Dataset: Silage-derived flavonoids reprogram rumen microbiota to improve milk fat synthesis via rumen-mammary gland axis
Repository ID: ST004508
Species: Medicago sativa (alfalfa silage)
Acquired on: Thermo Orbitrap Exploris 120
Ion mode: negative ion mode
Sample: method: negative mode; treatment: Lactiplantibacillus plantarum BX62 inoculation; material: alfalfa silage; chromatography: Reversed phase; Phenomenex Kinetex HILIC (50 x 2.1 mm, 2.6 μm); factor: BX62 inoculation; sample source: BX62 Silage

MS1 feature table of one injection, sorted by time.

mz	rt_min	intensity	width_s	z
756.2787	3.63	2.3e6	2	2
299.0904	3.63	2.1e6	4	-
368.9689	3.63	2.0e6	3	-
117.0316	3.63	1.9e6	3	-
921.1848	3.63	1.8e6	3	-
815.2925	3.63	1.6e6	2	2
314.1951	3.63	1.5e6	3	-
485.2189	3.63	1.5e6	4	-
443.1907	3.63	1.5e6	3	-
616.2217	3.63	1.3e6	2	-
289.0817	3.63	1.1e6	11	-
477.0812	3.63	9.5e5	3	-
785.1542	3.64	6.1e6	4	-
332.0384	3.64	5.7e6	4	-
209.1174	3.64	5.2e6	3	-
672.2684	3.64	4.7e6	2	2
675.2520	3.64	3.2e6	2	2
683.2488	3.64	3.1e6	3	2
296.1281	3.64	2.6e6	4	-
662.1247	3.64	2.4e6	3	2
870.4538	3.64	2.2e6	5	-
617.0910	3.64	2.1e6	2	1
906.3092	3.64	1.9e6	2	2
469.0755	3.64	1.9e6	3	-
71.2605	3.64	1.8e6	1	-
682.2633	3.64	1.7e6	2	2
334.1650	3.64	1.7e6	3	-
335.1338	3.64	1.5e6	7	-
898.3130	3.64	1.4e6	2	-
550.1699	3.64	1.3e6	1	-
401.1016	3.64	1.3e6	2	-
734.2660	3.64	7.7e6	3	2
779.2815	3.64	7.1e6	3	2
636.2580	3.64	6.1e6	3	2
321.0158	3.64	5.6e6	3	1
343.0806	3.64	4.2e6	3	-
515.2294	3.64	4.1e6	4	2
971.4428	3.64	2.5e6	3	1
384.9640	3.64	1.9e6	3	-
297.0392	3.64	1.8e6	9	-
914.3069	3.64	1.8e6	2	2
937.1807	3.64	1.6e6	2	-
221.0811	3.64	1.4e6	3	-
770.2748	3.64	1.4e6	2	2
693.2371	3.64	1.3e6	4	-
311.1490	3.64	1.1e6	5	-
913.4409	3.64	1.1e6	4	-
1097.4896	3.64	9.8e5	3	-
742.2632	3.65	4.4e6	3	2
670.1226	3.65	2.3e6	3	2
611.2476	3.65	2.0e6	3	-
405.7023	3.65	1.8e6	4	-
575.1287	3.65	1.7e6	3	-
443.7289	3.65	1.1e6	3	-
988.4805	3.65	1.1e6	3	-
634.0817	3.65	1.0e6	2	-
348.0345	3.66	7.7e6	4	1
391.0687	3.66	7.6e6	4	1
690.2582	3.66	6.6e6	2	2
361.0914	3.66	3.9e6	3	-
587.0812	3.66	3.5e6	3	1
273.0394	3.66	3.2e6	3	-
530.2346	3.66	2.0e6	4	2
691.7536	3.66	1.7e6	3	-
343.1049	3.66	1.7e6	7	-
537.0806	3.66	1.6e6	2	-
1001.4552	3.66	1.2e6	2	-
669.1806	3.66	1.2e6	2	-
778.7753	3.66	1.1e6	2	-
548.2243	3.66	1.1e6	2	-
399.1645	3.66	8.1e6	4	1
415.0655	3.66	7.3e6	5	1
446.2201	3.66	7.3e6	3	1
225.1123	3.66	6.5e6	3	1
617.2796	3.66	4.8e6	4	2
499.1804	3.66	4.5e6	4	1
339.1433	3.66	4.4e6	3	-
869.4509	3.66	3.8e6	5	-
553.0759	3.66	3.0e6	3	1
786.1570	3.66	2.8e6	5	-
427.1262	3.66	2.4e6	4	-
436.1498	3.66	2.1e6	4	-
545.2241	3.66	1.8e6	4	-
609.2327	3.66	1.6e6	4	-
459.0917	3.66	1.3e6	4	-
354.1905	3.66	1.3e6	3	-
392.1598	3.66	1.2e6	3	-
490.2787	3.66	1.1e6	7	-
603.2991	3.66	1.0e6	18	-
373.2036	3.66	9.8e5	5	-
555.2318	3.67	4.7e6	3	2
404.2109	3.67	3.1e6	4	-
725.1336	3.67	2.6e6	6	1
500.2241	3.67	2.3e6	4	2
181.1226	3.67	1.9e6	3	-
701.4086	3.67	1.3e6	6	-
925.4039	3.67	1.2e6	24	-
367.0420	3.67	1.0e6	3	-
486.0906	3.67	1.0e6	4	-
401.2526	3.67	9.9e5	4	-
387.1314	3.67	5.5e6	4	1
327.1817	3.67	3.1e6	6	-
907.1694	3.67	1.5e6	2	-
278.1384	3.67	1.4e6	3	-
311.0543	3.67	1.4e6	2	-
811.1703	3.67	1.3e6	4	-
557.2585	3.67	9.7e5	3	-
572.2637	3.68	4.5e6	7	2
257.1385	3.68	4.2e6	3	-
434.2216	3.68	4.0e6	8	2
841.4200	3.68	3.6e6	3	1
371.0911	3.68	2.7e6	3	-
363.2376	3.68	1.6e6	4	-
342.1988	3.68	1.5e6	6	-
317.1494	3.68	1.0e6	2	-
422.2738	3.68	1.0e6	5	-
406.1884	3.68	9.8e5	3	-
362.0629	3.69	4.3e6	4	2
422.2218	3.69	4.2e6	4	2
305.1746	3.69	3.4e6	4	-
581.2895	3.69	1.8e6	3	2
416.2640	3.69	1.3e6	4	-
214.1441	3.69	1.2e6	2	-
501.1971	3.69	1.1e6	3	-
669.2736	3.69	1.0e6	4	-
927.4529	3.69	6.1e6	3	1
310.0578	3.69	5.9e6	4	2
621.1228	3.69	4.3e6	4	1
347.0580	3.69	3.1e6	3	-
286.1643	3.69	2.2e6	3	-
467.2268	3.69	1.7e6	10	-
463.2239	3.69	1.4e6	3	-
312.1742	3.69	1.1e6	4	-
566.2615	3.69	9.8e5	2	-
344.2427	3.69	9.8e5	3	-
213.1124	3.70	6.1e6	3	-
613.2633	3.70	5.7e6	3	1
297.0756	3.70	3.8e6	3	-
500.2433	3.70	3.2e6	3	2
356.2063	3.70	2.3e6	3	-
601.2632	3.70	1.6e6	5	2
359.1622	3.70	1.5e6	4	-
610.2906	3.70	1.3e6	5	2
386.1797	3.70	1.1e6	3	-
191.0706	3.71	7.2e6	3	-
255.0653	3.71	6.3e6	3	1
271.1540	3.71	5.7e6	7	1
257.1749	3.71	4.9e6	4	1
249.1486	3.71	2.6e6	4	-
281.0445	3.71	2.6e6	3	-
243.1590	3.71	2.0e6	4	-
330.1910	3.71	1.6e6	3	-
597.2691	3.71	1.6e6	3	-
287.1849	3.71	1.5e6	3	-
587.7707	3.71	1.1e6	9	-
339.1796	3.71	5.3e6	5	2
484.2298	3.71	4.8e6	4	2
667.2588	3.71	3.0e6	4	1
72.8274	3.71	2.9e6	2	-
651.4094	3.71	2.9e6	3	1
317.0296	3.71	2.7e6	3	-
271.0963	3.71	2.6e6	3	-
398.0736	3.71	2.6e6	7	2
397.2032	3.71	2.4e6	3	-
313.0707	3.71	2.3e6	3	-
657.2904	3.71	2.0e6	4	1
625.3572	3.71	1.8e6	5	-
567.1736	3.71	1.3e6	5	-
331.1531	3.71	1.2e6	5	-
493.1131	3.71	1.2e6	5	-
263.1281	3.71	1.1e6	3	-
406.2060	3.71	9.6e5	4	-
377.1126	3.72	6.0e6	3	1
685.4145	3.72	5.5e6	5	1
197.1175	3.72	3.5e6	5	-
409.2197	3.72	2.3e6	5	-
537.1022	3.72	2.0e6	4	-
386.2531	3.72	1.9e6	4	-
809.4294	3.72	1.2e6	10	-
385.1751	3.72	1.2e6	4	-
439.2302	3.72	1.2e6	4	-
379.1870	3.72	1.1e6	3	-
627.2795	3.72	1.1e6	4	-
687.5032	3.72	1.1e6	4	-
441.1707	3.72	1.0e6	3	-
357.1441	3.72	9.9e5	2	-
669.2362	3.72	9.6e5	3	-
677.4225	3.72	6.2e6	3	1
355.2478	3.72	2.3e6	3	-
671.4339	3.72	1.8e6	4	1
271.1900	3.72	1.4e6	4	-
876.4748	3.72	1.4e6	3	2
663.2260	3.72	1.2e6	3	-
72.9391	3.72	1.2e6	3	-
412.1939	3.72	1.2e6	3	-
458.2735	3.72	1.1e6	4	-
580.2781	3.72	1.0e6	9	-
81.8051	3.72	9.6e5	4	-
427.1414	3.73	6.3e6	4	1
478.0924	3.73	1.4e6	7	-
